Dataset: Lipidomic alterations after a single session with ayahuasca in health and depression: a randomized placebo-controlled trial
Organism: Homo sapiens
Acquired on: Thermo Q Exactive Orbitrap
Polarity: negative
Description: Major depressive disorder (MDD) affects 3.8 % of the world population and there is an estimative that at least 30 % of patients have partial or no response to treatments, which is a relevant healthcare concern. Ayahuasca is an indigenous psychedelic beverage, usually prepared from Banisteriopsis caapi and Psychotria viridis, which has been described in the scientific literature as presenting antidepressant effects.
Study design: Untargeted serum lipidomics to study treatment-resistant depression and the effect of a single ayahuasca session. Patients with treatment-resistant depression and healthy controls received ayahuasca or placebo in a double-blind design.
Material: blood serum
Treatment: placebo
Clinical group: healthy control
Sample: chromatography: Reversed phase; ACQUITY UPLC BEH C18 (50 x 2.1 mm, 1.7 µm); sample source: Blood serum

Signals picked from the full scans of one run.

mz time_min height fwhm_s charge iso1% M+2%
303.1449 0.07 8.8e4 6 - - -
128.0353 0.07 8.0e4 7 - - -
169.0506 0.07 7.4e4 5 - - -
261.0616 0.08 9.6e4 16 - - -
201.0406 0.08 9.3e4 23 - - -
505.0276 0.09 8.9e4 9 - - -
145.0869 0.10 8.5e4 6 - - -
276.9684 0.10 8.3e4 5 - - -
208.9438 0.12 2.2e5 9 - - -
229.0716 0.12 9.4e4 4 - - -
185.0454 0.13 8.4e4 7 - - -
486.1360 0.13 7.9e4 9 - - -
259.1552 0.14 9.5e4 20 - - -
317.1240 0.14 8.0e4 9 - - -
226.1450 0.14 7.4e4 23 - - -
504.8570 0.15 1.3e5 15 - - -
239.1287 0.15 1.2e5 36 - - -
285.2710 0.15 8.5e4 5 - - -
183.0663 0.15 7.8e4 8 - - -
117.0557 0.15 7.6e4 7 - - -
233.1028 0.15 7.4e4 17 - - -
340.9304 0.17 2.5e5 6 - - -
191.0197 0.17 2.4e5 8 - - -
262.9532 0.17 1.2e5 4 - - -
268.9461 0.17 1.1e5 7 - - -
465.4310 0.17 9.2e4 4 - - -
500.1514 0.17 8.8e4 9 - - -
381.3376 0.17 7.9e4 5 - - -
209.0125 0.17 7.8e4 6 - - -
426.8794 0.18 4.6e5 8 1 25 19
163.0248 0.18 1.7e5 9 - - -
350.8987 0.18 1.7e5 7 - - -
418.9077 0.18 1.7e5 4 - - -
203.0194 0.18 1.3e5 12 - - -
138.9707 0.18 9.6e4 6 - - -
217.0350 0.18 8.6e4 6 - - -
183.0047 0.19 9.1e4 6 - - -
154.9187 0.19 8.7e4 6 - - -
233.0665 0.19 8.4e4 12 - - -
216.9093 0.20 1.7e5 6 - - -
349.9021 0.20 1.5e5 12 - - -
334.8635 0.20 9.7e4 9 - - -
415.2337 0.20 8.7e4 12 - - -
412.8406 0.21 1.7e5 10 - - -
214.8327 0.21 1.6e5 22 - - -
301.1293 0.21 9.7e4 16 - - -
261.0979 0.21 8.6e4 12 - - -
175.9538 0.21 8.3e4 9 - - -
207.0510 0.21 8.1e4 5 - - -
113.0609 0.21 7.8e4 4 - - -
261.1342 0.21 7.5e4 7 - - -
116.9345 0.22 1.2e5 11 - - -
223.7983 0.24 2.2e5 22 - - -
312.7312 0.24 1.5e5 13 - - -
303.1450 0.24 8.4e4 6 - - -
311.2956 0.24 8.3e4 11 - - -
287.1139 0.24 8.0e4 17 - - -
286.9250 0.25 1.4e5 11 - - -
221.8005 0.25 1.3e5 36 - - -
195.9059 0.25 9.2e4 18 - - -
125.9001 0.26 2.0e5 12 - - -
136.9358 0.26 1.4e5 23 - - -
118.0411 0.26 7.7e4 31 - - -
212.8348 0.27 1.6e5 21 - - -
275.9713 0.27 1.4e5 28 - - -
131.0349 0.27 9.0e4 17 - - -
454.9809 0.27 8.0e4 11 - - -
178.0954 0.27 7.9e4 23 - - -
115.0037 0.27 7.4e4 13 - - -
286.9287 0.28 1.6e5 12 - - -
484.9135 0.28 1.1e5 20 - - -
127.8973 0.28 1.1e5 22 - - -
388.8793 0.28 1.0e5 15 - - -
427.8523 0.28 9.8e4 15 - - -
283.1916 0.28 9.1e4 37 - - -
286.7837 0.28 7.3e4 10 - - -
286.8954 0.30 1.5e5 12 - - -
219.0874 0.30 1.0e5 4 - - -
225.7959 0.30 9.5e4 37 - - -
209.9389 0.30 8.9e4 4 - - -
163.0401 0.30 8.4e4 31 - - -
314.7289 0.30 7.4e4 14 - - -
301.1655 0.31 8.0e4 16 - - -
504.8306 0.32 1.1e5 20 - - -
415.8707 0.32 9.2e4 17 - - -
522.8406 0.33 3.0e5 18 1 35 27
426.8526 0.33 2.8e5 17 - - -
410.8170 0.33 8.1e4 25 - - -
175.9542 0.33 8.1e4 23 - - -
150.9888 0.33 8.0e4 27 - - -
359.9513 0.33 7.6e4 12 - - -
229.1445 0.33 7.5e4 9 - - -
347.8782 0.35 3.7e5 20 - - -
241.1809 0.35 9.0e4 25 - - -
408.8697 0.35 8.2e4 5 - - -
568.8283 0.36 1.3e5 15 - - -
353.8566 0.36 8.9e4 15 - - -
303.1451 0.36 7.4e4 4 - - -
490.8513 0.37 2.9e5 20 - - -
432.8321 0.37 2.4e5 26 - - -
432.9880 0.37 1.3e5 20 - - -
394.8631 0.37 1.2e5 15 - - -
413.8238 0.37 1.1e5 19 - - -
172.9499 0.37 1.1e5 5 - - -
414.8214 0.37 8.9e4 9 - - -
387.2023 0.37 7.8e4 15 - - -
213.0769 0.37 7.7e4 13 - - -
237.9575 0.37 7.3e4 17 - - -
450.8434 0.38 1.7e5 16 - - -
329.9586 0.38 1.7e5 15 - - -
492.8484 0.38 1.5e5 19 - - -
350.8724 0.38 1.3e5 7 - - -
628.7464 0.39 3.7e5 20 - - -
502.8334 0.39 2.0e5 21 - - -
449.8457 0.39 1.9e5 20 - - -
600.8185 0.39 1.1e5 15 - - -
599.8210 0.39 8.7e4 7 - - -
316.8861 0.39 8.0e4 21 - - -
521.8431 0.40 1.7e5 16 - - -
630.7439 0.40 1.6e5 22 - - -
218.9633 0.40 1.0e5 41 - - -
472.8426 0.40 8.3e4 15 - - -
513.8383 0.40 8.2e4 10 - - -
511.8098 0.40 7.6e4 9 - - -
349.8752 0.42 1.9e5 19 - - -
436.8582 0.42 1.1e5 30 - - -
310.9566 0.42 1.0e5 7 - - -
115.0038 0.42 7.4e4 4 - - -
550.7690 0.43 3.5e5 23 1 52 -
358.9517 0.43 2.5e5 25 - - -
125.9000 0.43 2.0e5 18 - - -
471.8821 0.44 1.8e5 14 1 45 -
408.9330 0.44 1.3e5 22 - - -
766.6901 0.44 1.1e5 13 - - -
491.8508 0.44 9.1e4 14 - - -
200.1738 0.44 7.6e4 18 - - -
710.7486 0.44 7.4e4 12 - - -
431.8350 0.45 3.7e5 24 - - -
360.9484 0.45 1.1e5 29 - - -
550.8598 0.45 1.0e5 22 - - -
453.8723 0.45 8.6e4 15 - - -
625.8398 0.45 8.1e4 11 - - -
537.3469 0.45 7.6e4 4 - - -
547.8629 0.47 2.6e5 11 1 36 26
237.9503 0.47 2.2e5 25 - - -
214.9687 0.47 1.1e5 28 - - -
184.0978 0.47 8.9e4 3 - - -
402.9955 0.47 8.4e4 16 - - -
276.9685 0.48 9.5e4 31 - - -
378.9406 0.48 8.9e4 19 - - -
393.9042 0.49 4.3e5 14 - - -
375.8939 0.49 2.2e5 25 - - -
512.8385 0.49 1.9e5 25 - - -
632.7712 0.49 8.6e4 20 - - -
331.1764 0.49 8.2e4 11 - - -
131.0349 0.49 7.7e4 7 - - -
376.9440 0.50 1.9e5 15 - - -
529.8522 0.50 8.6e4 13 - - -
808.6465 0.50 7.4e4 12 - - -
688.7133 0.51 1.8e5 8 1 52 48
494.8280 0.51 1.4e5 20 - - -
190.8946 0.51 1.4e5 15 - - -
298.9660 0.51 8.1e4 23 - - -
357.1918 0.51 8.1e4 13 - - -
236.9531 0.53 2.8e5 23 - - -
451.8752 0.53 2.6e5 13 - - -
452.8730 0.53 1.4e5 21 - - -
394.9032 0.53 1.0e5 21 - - -
219.0069 0.53 7.4e4 4 - - -
188.8976 0.54 2.4e5 15 - - -
230.9347 0.54 1.2e5 15 - - -
296.9198 0.54 8.9e4 14 - - -
433.9551 0.55 1.5e5 12 - - -
572.8053 0.56 2.1e5 31 - - -
470.8280 0.56 1.1e5 26 - - -
175.0975 0.56 8.3e4 26 - - -
654.8082 0.57 9.8e4 23 - - -
574.8029 0.57 8.9e4 12 - - -
385.9705 0.59 2.0e5 12 - - -
435.8610 0.59 1.5e5 29 - - -
356.9767 0.60 1.3e5 18 - - -
332.8840 0.60 1.2e5 22 - - -
172.9501 0.60 9.9e4 10 - - -
278.0006 0.61 4.3e5 17 - - -
130.9922 0.61 2.3e5 12 - - -
141.0110 0.61 1.7e5 9 - - -
458.0101 0.61 1.5e5 12 - - -
140.9720 0.61 7.7e4 10 - - -
375.2027 0.61 7.3e4 4 - - -
307.9931 0.62 3.7e5 19 1 15 -
316.9254 0.62 1.3e5 24 - - -
314.8733 0.62 9.8e4 25 - - -
255.9606 0.62 9.0e4 25 - - -
194.9398 0.64 8.0e4 10 - - -
452.0722 0.65 1.1e5 18 - - -
396.8764 0.65 8.5e4 10 - - -
147.9630 0.65 7.8e4 7 - - -
302.0103 0.66 1.9e5 4 - - -
546.2592 0.66 1.7e5 15 - - -
530.0496 0.66 7.7e4 6 - - -
